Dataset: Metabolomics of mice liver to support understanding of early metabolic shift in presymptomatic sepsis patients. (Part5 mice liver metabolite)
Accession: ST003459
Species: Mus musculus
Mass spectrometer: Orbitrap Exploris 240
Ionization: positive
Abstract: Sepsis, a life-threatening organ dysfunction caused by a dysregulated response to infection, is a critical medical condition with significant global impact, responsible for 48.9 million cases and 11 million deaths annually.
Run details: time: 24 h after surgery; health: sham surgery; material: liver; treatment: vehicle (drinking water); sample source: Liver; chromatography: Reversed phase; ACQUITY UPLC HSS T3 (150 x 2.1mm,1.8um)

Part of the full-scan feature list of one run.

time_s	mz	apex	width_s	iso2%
500	185.154	4.7e5	4	-
500	689.929	3.7e5	5	-
500	167.143	3.4e5	4	-
500	279.196	2.5e5	3	-
500	267.157	2.0e5	3	-
500	135.117	5.7e5	3	-
500	485.811	5.0e5	7	-
500	294.920	4.4e5	5	-
500	149.132	2.0e5	5	-
500	121.101	2.0e5	10	-
500	244.227	1.6e5	6	-
500	723.935	1.4e5	4	-
500	215.093	1.1e5	7	-
501	310.201	7.1e5	3	-
501	153.127	4.2e5	3	-
501	237.185	3.0e5	6	-
501	348.217	2.0e5	3	-
501	222.113	1.7e5	78	-
501	97.065	1.5e5	26	-
501	102.128	1.3e5	16	-
502	221.117	4.5e5	3	-
502	272.258	3.2e5	4	-
502	964.582	2.8e5	3	-
502	460.781	2.5e5	6	-
502	267.925	1.5e5	50	-
502	115.039	1.5e5	4	-
502	388.254	1.4e5	47	-
502	685.436	1.3e5	41	-
502	141.091	1.2e5	28	-
502	169.122	1.2e5	29	-
502	759.574	8.8e4	18	-
502	876.532	8.7e5	3	-
502	403.257	7.6e5	3	-
502	920.558	6.8e5	3	-
502	416.756	3.2e5	3	-
502	288.253	3.1e5	3	-
502	698.264	2.6e5	55	-
502	307.248	2.4e5	5	-
502	438.769	1.5e5	3	-
502	128.071	1.4e5	49	-
502	313.237	1.2e5	5	-
502	332.860	1.2e5	5	-
503	175.096	8.0e5	3	-
503	436.269	4.6e5	3	-
503	101.023	4.6e5	3	-
503	211.169	4.5e5	9	-
503	119.034	3.9e5	3	-
503	269.173	2.7e5	3	-
503	115.039	2.6e5	3	-
503	683.294	1.9e5	53	-
503	157.086	1.8e5	4	-
503	247.227	1.3e5	25	-
503	134.959	1.1e5	7	-
503	524.322	9.6e5	4	-
503	480.296	6.8e5	3	-
504	173.117	1.1e5	23	-
504	228.232	8.9e4	5	-
505	367.257	4.2e5	3	-
505	301.141	1.3e5	28	-
505	399.236	9.1e4	15	-
505	86.060	2.3e5	4	-
505	216.196	1.6e5	3	-
505	85.065	1.0e5	22	-
506	183.102	4.5e5	5	-
506	256.191	4.2e5	3	-
506	330.228	3.3e5	3	-
506	296.222	2.2e5	3	-
506	104.071	9.9e4	3	-
506	158.096	9.5e4	24	-
506	427.267	9.1e4	13	-
507	310.201	8.2e5	3	-
507	368.301	4.3e5	3	-
507	205.159	4.1e5	4	-
507	353.266	3.3e5	59	-
507	265.180	2.4e5	4	-
507	135.080	2.3e5	4	-
507	165.091	2.1e5	4	-
507	315.157	1.7e5	3	-
507	91.054	8.2e4	5	-
507	198.185	1.0e6	3	-
507	485.811	7.2e5	3	-
507	503.822	3.8e5	3	-
507	294.920	3.5e5	3	-
507	450.771	1.1e5	6	-
507	128.107	9.5e4	14	-
508	301.249	6.1e5	3	-
508	289.194	2.7e5	3	-
508	347.125	8.9e4	3	-
509	331.188	8.2e5	4	-
509	165.055	3.9e5	3	-
509	253.143	2.8e5	5	-
509	197.081	2.7e5	3	-
509	307.248	2.4e5	5	-
509	181.159	1.3e5	7	-
509	248.901	8.3e4	6	-
509	163.148	8.3e4	5	-
509	240.232	3.3e5	3	-
510	365.278	6.7e5	3	-
510	186.185	3.3e5	3	-
510	293.175	1.8e5	4	-
511	280.248	7.1e5	3	-
511	263.222	5.0e5	4	-
511	238.144	6.5e5	3	-
511	294.206	3.7e5	4	-
511	320.243	3.7e5	6	-
511	315.135	3.3e5	3	-
511	200.173	1.3e5	23	-
511	149.961	1.3e5	18	-
511	131.961	1.1e5	23	-
511	215.164	1.1e5	4	-
511	322.952	1.0e5	18	-
511	227.127	1.0e5	22	-
511	103.075	1.0e5	7	-
512	367.246	1.5e5	4	-
512	327.253	1.3e5	3	-
512	313.237	1.2e5	6	-
512	278.888	1.2e5	36	-
512	84.044	8.6e4	11	-
513	230.211	3.6e5	5	-
513	594.396	1.9e5	3	-
513	282.883	8.8e4	4	-
513	253.214	2.4e5	7	-
513	395.364	9.5e4	3	-
513	378.814	9.0e4	16	-
513	281.173	8.9e4	4	-
513	219.195	7.7e4	3	-
514	199.126	1.0e5	20	-
514	129.052	9.8e4	22	-
515	151.112	1.0e5	8	-
515	288.253	8.0e4	3	-
516	271.227	1.3e5	24	-
516	99.044	9.5e4	9	-
517	256.300	8.2e5	5	-
517	241.216	1.8e5	22	-
517	703.508	1.6e5	23	-
517	491.309	9.7e4	4	-
517	193.143	8.1e4	4	-
518	279.195	1.5e5	4	-
518	332.251	8.1e4	6	-
518	137.096	7.8e4	5	-
519	247.167	2.0e5	4	-
519	207.174	1.5e5	9	-
519	533.395	1.0e5	3	-
519	233.190	1.1e5	5	-
519	298.207	9.8e4	19	-
519	415.212	9.4e4	9	-
519	654.259	9.2e4	23	-
519	565.567	8.7e4	9	-
519	86.060	8.0e4	5	-
520	267.157	7.2e5	4	-
520	189.112	6.3e5	4	-
520	129.055	6.2e5	3	-
520	101.060	3.4e5	5	-
520	316.321	2.0e5	3	-
520	255.122	1.4e5	3	-
520	437.193	1.0e5	3	-
520	425.774	9.4e4	7	-
520	535.335	8.8e4	5	-
521	223.118	1.6e5	58	-
521	413.266	1.0e5	22	-
521	211.133	9.5e4	21	-
521	244.191	8.5e4	8	-
521	337.235	5.1e5	3	-
521	332.280	4.8e5	3	-
521	297.243	4.8e5	3	-
521	279.232	4.2e5	4	-
521	315.253	3.5e5	3	-
521	273.185	9.1e4	5	-
522	382.295	4.7e5	3	-
522	181.159	1.8e5	5	-
522	163.148	1.3e5	3	-
522	134.959	8.2e4	12	-
522	476.307	7.7e4	12	-
523	315.264	7.0e5	7	-
523	337.246	1.8e5	6	-
523	565.355	1.1e5	4	-
523	135.117	8.5e4	13	-
523	221.190	1.3e5	5	-
523	236.072	1.0e5	23	-
523	188.128	8.2e4	11	-
524	294.920	9.3e5	3	-
524	503.822	7.4e5	3	-
524	186.185	2.4e5	3	-
525	219.174	3.5e5	9	-
525	288.253	1.5e5	3	-
525	279.204	3.5e5	3	-
525	681.997	1.1e5	9	-
525	343.154	1.1e5	3	-
526	682.290	5.5e5	59	-
526	161.096	5.1e5	5	-
526	212.201	4.7e5	5	-
526	163.075	3.4e5	5	-
526	98.984	2.9e5	6	-
526	177.127	2.8e5	7	-
526	211.109	2.7e5	7	-
526	155.047	1.9e5	5	-
526	288.922	1.5e5	42	-
527	145.967	1.6e5	64	-
527	291.253	1.3e5	28	-
527	175.112	1.2e5	3	-
